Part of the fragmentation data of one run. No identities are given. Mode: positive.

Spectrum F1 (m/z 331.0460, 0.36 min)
56.9653:2 96.9217:9 96.9288:6 132.0758:9 140.0659:3 162.1123:100 163.0692:4 181.0259:6 191.0424:2 198.0979:16 272.7924:4 305.0627:5

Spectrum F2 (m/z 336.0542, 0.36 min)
132.0755:6 132.0900:4 145.0537:3 162.0508:3 162.1114:100 198.0943:11 212.8386:2 254.1176:2 299.1431:6 331.0387:10

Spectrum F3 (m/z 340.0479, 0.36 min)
162.0484:5 162.0607:3 162.1125:100 176.0103:9 176.0656:9 181.0295:12 220.0329:7 227.1149:7 285.1168:8 299.1211:4 299.1448:5 305.0683:12 330.7556:6 331.0481:7 331.0823:2 331.2069:4 331.2313:2 336.1361:8

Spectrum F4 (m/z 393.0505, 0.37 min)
96.9220:18 112.8963:62 114.8920:23 136.9391:13 162.0481:8 162.1112:100 164.0214:8 176.0097:18 176.0391:10 176.0644:21 180.0841:4 198.0840:11 212.8365:11 220.0283:13 243.0693:6 252.8592:19 258.0323:9 274.7859:9 276.8998:21 292.8808:4 294.8727:32 299.1388:14 322.1273:7 323.1134:7 331.0362:7 331.2076:10 340.0209:10 340.1537:10

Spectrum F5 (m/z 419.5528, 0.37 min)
112.8966:26 114.8929:9 114.9042:11 116.8916:4 136.9398:27 162.0517:5 162.1118:100 162.1290:18 176.0079:13 176.0247:3 176.0680:25 212.8391:33 212.8561:9 220.0350:6 252.8583:32 257.9998:6 260.9302:16 276.9031:18 287.0540:10 292.8723:3 294.8717:73 331.0451:14 331.1632:18 340.0118:20 392.8126:21 393.1843:38 393.2070:41 393.2303:12

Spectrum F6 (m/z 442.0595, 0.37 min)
96.9234:5 112.8945:44 136.9416:30 162.0526:7 162.1132:100 170.8558:7 176.0411:7 176.0634:21 195.0280:5 212.8380:28 214.8312:8 220.0277:8 220.9151:10 241.0935:11 244.7848:5 252.8637:42 258.0315:6 259.1652:8 260.9281:26 276.9043:28 277.9028:23 277.9235:12 287.0600:12 294.8711:47 330.7524:6 392.8188:31 393.2101:30 393.2463:10

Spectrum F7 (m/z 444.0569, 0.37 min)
112.9024:7 114.8928:39 136.9438:45 162.1103:83 162.1344:8 176.0053:40 176.0629:41 198.0930:23 220.0182:20 252.8550:52 255.9669:16 260.9239:10 276.9003:100 277.9058:41 278.9049:54 279.9063:17 286.7735:50 287.9909:11 292.8711:11 294.8690:28 301.9544:29 311.0936:23 323.0982:18 344.0157:18 392.8196:66 393.1837:43 393.2048:62 441.9071:14

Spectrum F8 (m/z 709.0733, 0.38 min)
136.9400:14 218.9431:21 234.9156:28 260.9275:13 268.8291:12 276.9010:48 284.9718:12 292.8745:100 294.8720:13 300.9444:22 308.8482:11 310.8461:10 316.9189:38 332.8945:28 414.8950:15 424.9340:9 440.9074:23 456.8795:38 464.9501:8 472.8554:15 506.8004:9 512.8749:27 522.9140:16 554.8582:50 604.7548:15 604.9141:27 605.2369:17 610.8478:35

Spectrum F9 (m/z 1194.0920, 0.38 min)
136.9399:12 218.9415:30 234.9167:65 260.9279:18 268.8269:13 276.9020:50 292.8762:100 300.9464:23 310.8449:12 316.9202:55 332.8936:61 414.8987:38 440.9076:24 456.8766:45 464.9521:16 472.8507:19 506.7670:11 506.7979:18 512.8759:54 522.9137:20 528.8375:14 554.8623:71 555.2714:13 604.7524:20 604.9108:33 605.2333:26 610.8479:55 708.8282:34

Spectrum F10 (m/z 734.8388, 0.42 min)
218.9420:50 220.9411:26 234.9162:38 236.9150:27 292.8743:51 300.9462:53 302.9406:25 316.9190:89 318.9188:75 398.9207:25 400.9201:26 472.8562:29 474.8518:28 480.9250:60 482.9222:44 496.8985:26 498.8976:67 554.8541:31 562.9240:23 570.8271:35 572.8290:27 578.8984:42 580.8993:100 660.9075:33 668.8029:23 670.8055:28 678.8759:96 734.8323:43

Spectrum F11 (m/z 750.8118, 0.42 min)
218.9423:42 220.9418:19 234.9156:35 292.8735:100 300.9467:42 316.9191:75 318.9170:44 332.8925:29 398.9232:23 456.8777:20 472.8531:57 480.9257:35 482.9225:31 496.8955:28 498.8970:35 554.8581:51 562.9268:26 570.8322:67 572.8303:26 578.9000:38 580.9026:63 636.8533:19 652.8303:22 660.9047:27 670.7985:18 678.8777:62 734.8318:28 750.8115:57

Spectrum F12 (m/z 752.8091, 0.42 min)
218.9424:26 234.9164:34 292.8753:100 294.8742:34 300.9455:23 316.9192:77 318.9178:30 332.8935:31 398.9205:24 456.8796:23 472.8544:32 474.8510:20 480.9235:24 482.9173:19 488.8296:19 496.8983:26 498.9008:23 554.8587:41 570.8304:54 572.8297:32 578.9025:22 580.9001:39 652.8301:20 670.8082:19 678.8698:46 734.8381:35 750.8113:50 752.8077:36

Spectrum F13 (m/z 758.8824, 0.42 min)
136.9385:11 218.9424:27 234.9160:22 292.8755:25 294.8718:13 300.9449:42 316.9200:80 332.8934:15 398.9218:26 414.8954:15 464.9487:12 472.8543:14 474.8497:10 480.9245:61 496.8963:37 554.8550:11 562.9274:28 570.8304:15 572.8292:11 578.9005:94 580.8981:10 594.8767:24 652.8414:9 660.9044:33 678.8793:11 750.8149:17 752.8051:16 758.8804:100

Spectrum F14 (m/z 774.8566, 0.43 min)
136.9400:11 218.9424:38 234.9165:27 292.8746:6 300.9459:40 316.9197:100 332.8948:24 382.9472:7 398.9232:34 414.8962:24 464.9498:5 472.8530:5 480.9253:58 496.8997:70 512.8727:14 554.8543:5 562.9291:18 570.8287:5 578.9016:84 580.9033:6 594.8763:70 610.8516:10 660.9078:21 676.8780:31 750.8077:8 752.8049:10 758.8789:63 774.8539:79

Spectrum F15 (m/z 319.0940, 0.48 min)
94.9300:3 135.0818:2 136.9399:100 138.9380:58 160.8993:2 176.8752:2 218.9426:13 220.9406:13 234.9168:3 236.9168:8 274.9082:7 319.0933:53

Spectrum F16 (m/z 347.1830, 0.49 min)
136.9418:29 138.9383:21 160.9041:3 176.9319:6 218.9392:8 220.9409:17 234.9123:8 235.1743:10 236.9108:9 274.9091:3 303.0299:3 318.9159:10 319.0497:2 319.0960:100 319.1652:8 319.2408:3 347.1833:88

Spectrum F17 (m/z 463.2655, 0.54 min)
355.2622:6 373.2727:4 409.1612:17 426.1389:100 426.3203:2 445.2322:43 463.2673:48

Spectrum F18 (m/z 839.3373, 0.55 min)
425.1369:39 453.1674:100 521.3092:5 839.3407:19

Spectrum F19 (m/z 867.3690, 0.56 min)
451.7228:3 453.1666:100 454.0585:5 454.2454:5 454.3809:4 454.4113:4 454.5571:13 454.7220:6 454.8813:4 455.0585:3 867.3694:34

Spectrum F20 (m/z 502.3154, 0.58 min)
88.1137:75 415.2106:15 437.1915:7 460.2681:25 473.2613:29 483.3516:6 500.3780:8 502.3150:100

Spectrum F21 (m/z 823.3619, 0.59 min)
409.1617:10 415.2101:6 437.1914:48 453.1626:2 460.2653:10 473.2607:12 483.3475:2 500.3740:4 502.3139:100 823.3655:9

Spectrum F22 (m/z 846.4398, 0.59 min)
119.0860:14 135.0807:4 281.1382:12 295.1173:3 397.1997:3 415.2095:100 432.2361:62 437.1929:2 502.3134:2 846.4375:44

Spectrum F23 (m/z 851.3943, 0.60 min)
415.2113:11 437.1918:100 851.3950:31

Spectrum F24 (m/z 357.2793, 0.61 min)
115.0536:5 135.0426:21 135.1172:3 143.0490:15 151.0948:2 159.0443:5 171.0427:12 173.0603:8 201.0529:85 286.1423:100 357.2798:12

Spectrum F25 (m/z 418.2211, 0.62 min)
119.0849:25 120.0887:26 121.0914:3 133.0640:2 135.0789:5 136.0823:3 281.1359:3 282.1396:2 415.2087:74 416.2126:100 418.2151:4

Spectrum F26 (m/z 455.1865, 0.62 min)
415.2083:76 416.2126:100 418.2177:6

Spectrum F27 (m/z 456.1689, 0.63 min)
415.2101:24 416.2120:36 418.2159:2 453.7113:3 453.7499:2 456.1695:100

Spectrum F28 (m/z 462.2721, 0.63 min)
119.0842:10 120.0886:6 135.0792:3 136.0826:2 415.2064:7 416.2127:12 417.2165:8 455.1675:100 456.1687:45 462.2743:15

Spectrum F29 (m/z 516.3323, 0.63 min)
102.1283:31 119.0862:2 135.0804:2 283.1449:2 415.2131:8 416.2140:14 417.2184:14 455.1662:100 456.1683:42 462.2722:23 516.3302:18

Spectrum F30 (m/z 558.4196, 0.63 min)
59.0521:7 117.0902:4 143.1162:6 144.1214:2 175.1326:9 233.1746:7 349.2539:2 415.2101:9 416.2146:14 417.2194:8 455.1674:100 456.1696:44 462.2786:23 516.3297:31 541.3934:15 558.4155:52

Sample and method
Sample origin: Homo sapiens
Sample: material: plasma
Study: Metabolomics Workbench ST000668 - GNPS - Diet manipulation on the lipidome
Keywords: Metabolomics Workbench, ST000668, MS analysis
